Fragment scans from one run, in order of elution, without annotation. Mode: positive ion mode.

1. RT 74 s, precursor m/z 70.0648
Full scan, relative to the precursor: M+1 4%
m/z	intensità
41.040	0.220
42.034	0.043
43.017	0.009
43.055	0.119
44.050	0.034
51.018	0.009
53.013	0.034
53.038	0.026
54.035	0.026
68.050	0.151
70.063	1.000

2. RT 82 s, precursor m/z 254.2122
m/z	intensità
83.087	1.000
119.072	1.000

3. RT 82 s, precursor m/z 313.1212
m/z	intensità
57.067	1.000
95.082	1.000
103.070	1.000
132.034	1.000
154.121	1.000
250.080	1.000
296.078	1.000

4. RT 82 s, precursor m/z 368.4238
m/z	intensità
91.048	0.333
114.035	0.333
160.045	1.000
161.041	0.333
246.072	0.333
356.331	0.333
356.361	0.333

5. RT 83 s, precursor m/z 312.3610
m/z	intensità
70.064	0.500
89.060	1.000
136.054	0.500
232.102	1.000

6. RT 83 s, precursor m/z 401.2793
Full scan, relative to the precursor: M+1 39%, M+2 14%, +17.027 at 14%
m/z	intensità
85.094	0.200
298.224	0.200
298.258	0.200
312.314	0.200
330.338	1.000

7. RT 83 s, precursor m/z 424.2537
m/z	intensità
45.034	0.333
71.084	0.333
85.095	0.333
89.060	1.000
133.086	0.667
239.149	0.333

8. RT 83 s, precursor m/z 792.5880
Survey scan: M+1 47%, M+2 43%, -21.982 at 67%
m/z	intensità
130.088	0.184
130.097	0.061
184.068	0.452
651.497	0.184
651.526	0.306
651.569	0.061
733.484	0.061
792.579	1.000

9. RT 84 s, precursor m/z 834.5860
m/z	intensità
70.066	0.072
88.080	0.138
102.088	0.072
106.084	0.138
184.063	0.138
184.076	0.349
202.200	0.072
228.224	0.072
246.240	1.000
355.065	0.072
356.059	0.072
504.108	0.072
563.362	0.072
647.447	0.072
649.487	0.072
703.481	0.072
816.542	0.072

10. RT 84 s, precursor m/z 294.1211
m/z	intensità
120.074	0.372
120.086	0.372
131.078	0.186
162.078	1.000

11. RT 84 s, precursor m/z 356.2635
m/z	intensità
55.050	0.052
58.063	0.052
70.064	0.052
73.048	0.104
79.053	0.052
81.063	0.052
88.068	0.052
88.077	0.104
106.080	0.104
106.091	0.104
109.024	0.052
115.057	0.052
116.058	0.052
141.062	0.052
142.077	0.104
152.062	0.052
152.999	0.104
153.999	0.104
154.009	0.052
181.061	0.052
182.060	0.052
197.051	0.052
198.061	0.104
200.027	0.052
233.083	0.052
246.087	0.052
252.274	0.052
258.101	0.104
261.024	0.491
262.030	1.000
272.079	0.104
273.097	0.104
274.092	0.155
274.111	0.104
275.103	0.104
338.346	0.259

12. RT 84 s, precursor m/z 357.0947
m/z	intensità
67.057	0.115
133.086	0.115
153.064	0.115
154.009	0.115
154.989	0.115
197.063	0.115
198.051	0.115
199.075	0.115
211.040	0.115
240.073	0.115
243.103	0.115
251.032	0.115
254.073	0.115
259.097	0.115
261.008	0.115
261.033	0.231
262.019	0.115
262.033	0.346
263.014	1.000
266.065	0.115
269.037	0.115
273.100	0.115
274.095	0.231
276.104	0.115
284.088	0.115
284.235	0.115
313.335	0.115
338.328	0.115
339.347	0.231
339.363	0.231
339.370	0.115
357.096	0.115

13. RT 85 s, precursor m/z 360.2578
m/z	intensità
81.068	0.333
88.019	0.333
116.048	0.333
122.025	1.000
197.980	0.667
357.348	0.333

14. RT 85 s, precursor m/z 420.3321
m/z	intensità
127.103	0.500
216.197	1.000
242.210	0.500
262.194	1.000
262.208	0.500

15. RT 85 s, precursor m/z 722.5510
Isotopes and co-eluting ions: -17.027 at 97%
m/z	intensità
119.084	0.200
364.253	0.200
722.541	1.000

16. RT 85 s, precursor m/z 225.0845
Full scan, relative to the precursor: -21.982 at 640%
m/z	intensità
91.063	1.000
109.105	1.000
121.098	1.000
209.032	1.000

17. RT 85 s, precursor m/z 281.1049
m/z	intensità
72.081	0.667
73.044	0.333
88.019	0.667
122.068	0.667
123.070	0.333
123.080	1.000
151.019	0.333
207.107	0.333

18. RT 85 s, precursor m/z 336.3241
m/z	intensità
81.068	0.500
95.079	0.500
98.023	0.500
157.071	0.500
176.068	0.500
177.078	1.000
263.087	0.500
274.271	0.500
303.300	0.500

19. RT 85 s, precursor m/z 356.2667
m/z	intensità
58.063	0.058
69.072	0.058
70.068	0.116
81.069	0.174
88.071	0.116
88.076	0.116
95.081	0.058
106.083	0.116
109.026	0.116
141.059	0.058
152.060	0.058
153.001	0.116
153.995	0.058
169.055	0.058
170.067	0.058
181.061	0.058
182.076	0.116
197.055	0.116
198.063	0.174
246.085	0.058
246.109	0.058
258.108	0.116
260.202	0.058
261.021	0.481
262.019	1.000
272.072	0.058
273.081	0.116
274.088	0.174
274.102	0.058
275.084	0.116
275.112	0.058
338.059	0.058
338.320	0.231
338.338	0.116
338.362	0.116
356.265	0.116

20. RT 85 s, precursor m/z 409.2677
m/z	intensità
112.998	1.000
169.023	1.000

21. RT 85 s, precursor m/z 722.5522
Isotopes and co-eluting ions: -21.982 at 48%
m/z	intensità
359.252	1.000

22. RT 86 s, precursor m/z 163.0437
m/z	intensità
43.017	0.250
45.035	0.500
84.075	0.250
106.057	0.250
117.056	1.000
117.066	0.250
120.080	0.250
130.067	0.750
130.075	0.250
132.076	0.250
132.083	0.250
135.055	0.250

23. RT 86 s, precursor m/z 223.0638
m/z	intensità
43.052	0.250
88.047	0.250
88.073	0.250
121.030	0.250
122.059	0.250
136.026	0.250
137.061	0.250
149.024	1.000
149.059	0.250
156.172	0.250
160.061	0.250
191.002	0.750
191.007	0.250
193.116	0.250
207.022	0.750
207.032	1.000
218.210	0.250
218.221	0.250

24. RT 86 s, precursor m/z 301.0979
m/z	intensità
45.030	0.250
89.059	1.000
90.059	0.750
90.065	0.250
133.079	0.250
134.081	0.250
136.056	0.750
137.067	0.750
138.064	0.250
169.116	0.250

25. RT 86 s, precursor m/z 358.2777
m/z	intensità
70.062	0.250
76.015	0.250
88.077	0.750
102.081	0.250
102.091	0.250
106.088	0.750
264.025	0.500
312.272	0.250
314.338	0.250
340.334	0.750
340.360	0.750
341.094	1.000
341.113	0.250

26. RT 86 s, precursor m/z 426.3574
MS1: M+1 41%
m/z	intensità
85.026	1.000
85.033	0.333
358.369	0.666

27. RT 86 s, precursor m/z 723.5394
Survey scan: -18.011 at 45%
m/z	intensità
664.434	0.201
664.448	0.201
664.502	0.201
723.531	1.000

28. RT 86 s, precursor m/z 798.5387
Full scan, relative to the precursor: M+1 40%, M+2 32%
m/z	intensità
184.070	1.000
739.444	0.500
739.475	1.000

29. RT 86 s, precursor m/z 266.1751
m/z	intensità
70.063	0.333
100.076	1.000
101.054	0.333
101.074	0.333
136.066	0.667
203.040	0.333

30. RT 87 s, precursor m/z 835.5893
m/z	intensità
184.074	1.000
776.023	0.333
832.552	0.333
835.580	1.000

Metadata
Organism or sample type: Homo sapiens
Mass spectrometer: ABI Sciex 6600 TripleTOF
Study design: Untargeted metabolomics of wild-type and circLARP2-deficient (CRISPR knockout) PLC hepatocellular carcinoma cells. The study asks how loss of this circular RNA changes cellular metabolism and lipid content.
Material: Cultured cells
Genotype: wild type
Strain: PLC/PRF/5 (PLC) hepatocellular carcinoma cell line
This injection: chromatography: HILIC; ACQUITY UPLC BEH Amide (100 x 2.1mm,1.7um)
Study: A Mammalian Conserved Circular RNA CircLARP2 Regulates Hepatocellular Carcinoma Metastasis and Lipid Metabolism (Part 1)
